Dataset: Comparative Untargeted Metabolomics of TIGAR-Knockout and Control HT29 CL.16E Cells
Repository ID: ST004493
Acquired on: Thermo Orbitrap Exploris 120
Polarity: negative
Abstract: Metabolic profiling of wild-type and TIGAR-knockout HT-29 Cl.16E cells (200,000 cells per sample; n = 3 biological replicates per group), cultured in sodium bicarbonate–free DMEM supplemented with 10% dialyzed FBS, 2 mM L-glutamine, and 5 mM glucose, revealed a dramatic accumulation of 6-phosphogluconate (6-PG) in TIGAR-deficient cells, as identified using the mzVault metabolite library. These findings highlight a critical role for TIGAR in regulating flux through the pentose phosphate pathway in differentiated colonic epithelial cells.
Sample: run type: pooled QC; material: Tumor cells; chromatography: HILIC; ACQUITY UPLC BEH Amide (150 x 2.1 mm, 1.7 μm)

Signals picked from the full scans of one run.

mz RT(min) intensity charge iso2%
248.9733 0.10 2.3e7 - -
114.9363 0.10 8.8e6 - -
135.9451 0.10 5.4e6 1 38
94.9806 0.12 7.5e6 - -
514.3245 0.15 1.3e7 1 5
627.4086 0.15 6.2e6 1 8
112.9856 0.19 5.7e6 - -
184.9612 0.23 1.5e7 - -
94.9806 0.24 8.4e6 - -
112.9856 0.27 5.6e6 - -
116.9286 0.31 1.2e7 - -
94.9806 0.31 8.3e6 - -
112.9856 0.31 6.0e6 - -
281.2486 0.33 1.3e7 - -
313.2385 0.33 8.2e6 1 -
487.3054 0.34 8.2e6 - -
184.9612 0.35 1.5e7 - -
94.9806 0.41 8.3e6 - -
112.9856 0.43 5.4e6 - -
116.9286 0.44 9.0e6 - -
112.9856 0.44 5.4e6 - -
600.3899 0.47 6.6e6 - -
112.9856 0.48 5.3e6 - -
116.9286 0.48 8.5e6 - -
94.9806 0.50 8.8e6 - -
112.9856 0.52 5.7e6 - -
184.9612 0.53 1.5e7 - -
116.9286 0.53 8.0e6 - -
248.9733 0.58 1.5e8 1 -
564.4132 0.59 8.4e6 - -
338.2451 0.59 6.2e6 - -
666.0598 0.61 5.2e6 1 10
94.9806 0.62 7.6e6 - -
507.3876 0.62 9.7e6 1 6
465.3405 0.63 3.5e7 1 5
479.3562 0.63 3.4e7 1 5
409.2777 0.63 3.4e7 1 4
493.3718 0.63 2.4e7 1 5
451.3250 0.63 2.2e7 1 5
423.2933 0.63 2.0e7 1 5
437.3091 0.63 1.4e7 1 5
87.0034 0.63 7.7e6 - -
473.2823 0.63 3.1e8 1 5
293.1793 0.63 7.0e7 1 4
395.2620 0.63 3.6e7 1 5
381.2462 0.63 2.9e7 1 5
309.1742 0.63 2.7e7 1 4
337.2056 0.63 1.3e7 1 -
367.2306 0.63 1.1e7 1 4
465.3043 0.63 1.0e7 1 5
381.2311 0.63 7.0e6 1 22
661.4392 0.63 6.0e6 1 14
187.0070 0.63 5.6e6 - -
421.2261 0.63 5.6e6 1 -
265.1479 0.63 1.8e8 1 5
353.1997 0.63 1.3e7 1 6
294.0654 0.63 8.3e6 1 5
339.1991 0.64 1.8e8 1 5
485.2823 0.64 7.4e7 1 6
353.2149 0.64 1.3e7 1 3
202.0788 0.64 6.5e6 1 -
397.2261 0.64 6.0e6 1 -
417.2100 0.64 5.8e6 1 -
325.1843 0.64 2.2e8 1 4
311.1687 0.64 1.7e8 1 5
126.9050 0.64 7.0e7 - -
112.9856 0.64 3.9e7 - -
297.1530 0.65 5.5e7 1 5
337.1844 0.65 1.0e7 1 7
112.9856 0.65 1.9e8 1 -
215.8377 0.65 6.6e6 - -
316.7391 0.66 5.4e6 - -
112.9856 0.66 2.0e8 1 -
116.9071 0.66 1.2e7 - -
118.9042 0.67 1.1e7 - -
653.3014 0.67 6.3e7 1 7
112.9856 0.68 1.0e8 - -
184.9612 0.68 1.3e7 - -
514.3245 0.72 2.6e7 1 4
627.4087 0.72 1.5e7 1 7
401.2400 0.72 9.9e6 1 2
773.5341 0.72 5.4e6 1 13
248.0800 0.73 9.0e6 2 -
497.1671 0.73 5.4e6 1 8
269.1313 0.75 2.2e7 1 1
94.9806 0.76 7.1e6 - -
114.9363 0.78 1.4e7 - -
116.9345 0.78 6.1e6 1 -
94.9806 0.78 8.4e6 - -
116.9286 0.78 5.9e6 - -
94.9806 0.80 8.3e6 - -
129.0557 0.81 1.0e7 1 -
747.5184 0.81 7.9e6 1 10
80.9168 0.82 1.1e7 - -
78.9189 0.82 1.0e7 - -
80.9168 0.83 2.4e7 - -
78.9189 0.83 2.2e7 - -
531.2551 0.84 6.3e6 1 97
139.0765 0.84 1.5e7 1 -
183.0662 0.85 2.5e8 1 1
116.9286 0.87 6.2e6 - -
182.9641 0.88 4.9e7 - -
184.9612 0.89 1.6e7 1 -
94.9806 0.89 8.6e6 - -
116.9286 0.89 6.0e6 - -
447.1339 0.90 3.9e7 1 3
283.2643 0.93 1.1e7 1 2
116.9345 0.93 6.3e6 - -
293.1758 0.94 1.8e7 1 1
80.9168 0.94 5.2e6 - -
661.1454 0.97 5.2e6 1 5
491.3411 0.97 2.5e7 1 10
94.9654 0.97 9.2e6 - -
339.2322 0.99 1.3e8 1 3
114.9363 0.99 1.3e7 - -
123.9021 0.99 5.3e6 - -
283.2643 0.99 1.4e8 1 2
281.2487 0.99 3.5e7 1 3
112.9856 0.99 8.5e6 - -
116.9345 0.99 6.4e6 1 -
94.9806 1.00 9.4e6 - -
123.9021 1.00 5.3e6 - -
443.2471 1.00 1.6e7 1 10
279.2330 1.00 9.9e6 1 3
253.2174 1.00 9.7e6 1 -
138.0197 1.00 7.1e6 1 -
293.1757 1.01 9.6e6 1 -
989.0704 1.02 3.4e7 1 27
375.1842 1.02 1.6e7 1 9
970.0758 1.02 7.0e6 1 27
255.2329 1.02 2.5e8 1 1
84.1173 1.02 7.9e6 - -
951.2909 1.03 1.0e7 1 25
738.0570 1.03 2.5e7 1 9
241.2173 1.03 1.1e7 1 -
757.0513 1.04 2.8e8 1 18
731.0278 1.04 1.9e7 1 41
879.1246 1.04 5.2e6 1 16
84.2287 1.04 5.2e6 - -
94.9806 1.04 1.4e7 - -
227.2017 1.04 2.2e7 1 -
116.9286 1.04 5.4e6 - -
301.1661 1.05 1.0e8 1 7
564.4132 1.05 9.9e6 - -
749.4971 1.05 9.2e6 1 12
302.1655 1.05 8.0e6 1 10
184.0696 1.05 6.6e6 1 -
374.2442 1.05 2.5e8 1 2
410.2211 1.05 1.9e7 1 37
417.2502 1.05 5.5e6 1 -
337.1429 1.05 5.1e6 1 40
183.0663 1.06 7.1e7 1 1
280.2647 1.06 1.4e7 1 -
116.9286 1.06 7.2e6 - -
437.2402 1.06 6.5e6 1 -
401.2400 1.06 6.4e6 1 -
514.3245 1.06 1.6e7 1 5
313.2385 1.06 1.5e7 1 -
212.0120 1.06 9.2e6 1 35
283.2643 1.07 8.7e7 1 1
451.3286 1.07 9.9e6 1 6
393.2771 1.07 9.1e6 1 35
87.0087 1.07 8.4e6 1 -
338.2451 1.07 6.3e6 - -
489.3024 1.07 5.2e6 - -
119.9761 1.08 2.5e7 - -
255.2330 1.08 7.2e7 1 1
233.1035 1.08 2.5e7 1 6
119.9761 1.08 5.1e7 - -
171.1390 1.09 8.3e6 1 -
572.3125 1.11 9.7e6 1 -
119.9761 1.12 7.6e7 1 5
509.2885 1.12 2.1e7 1 4
112.9856 1.17 8.9e6 - -
159.0847 1.19 2.4e7 1 3
395.2434 1.20 1.5e7 1 3
157.1234 1.20 5.4e6 1 -
112.9856 1.21 1.8e7 - -
116.9286 1.22 9.1e6 - -
114.9363 1.22 7.5e6 - -
166.0179 1.22 5.4e6 1 4
112.9856 1.22 2.2e7 - -
112.9856 1.24 2.6e7 - -
184.9612 1.27 1.6e7 - -
112.9856 1.30 5.1e7 - -
184.9612 1.30 1.5e7 - -
125.0164 1.31 1.9e7 1 -
401.2401 1.31 6.0e6 1 -
514.3246 1.31 1.8e7 1 4
627.4086 1.31 7.5e6 1 8
94.9806 1.32 1.2e7 - -
272.2596 1.32 8.0e6 1 -
447.2151 1.32 5.3e6 1 34
127.0134 1.34 6.6e6 1 -
125.0164 1.35 2.0e7 - -
197.0011 1.35 1.0e7 1 35
122.9758 1.35 5.9e6 - -
122.9758 1.36 5.4e6 - -
112.9856 1.37 8.1e7 1 -
127.0134 1.37 5.4e6 - -
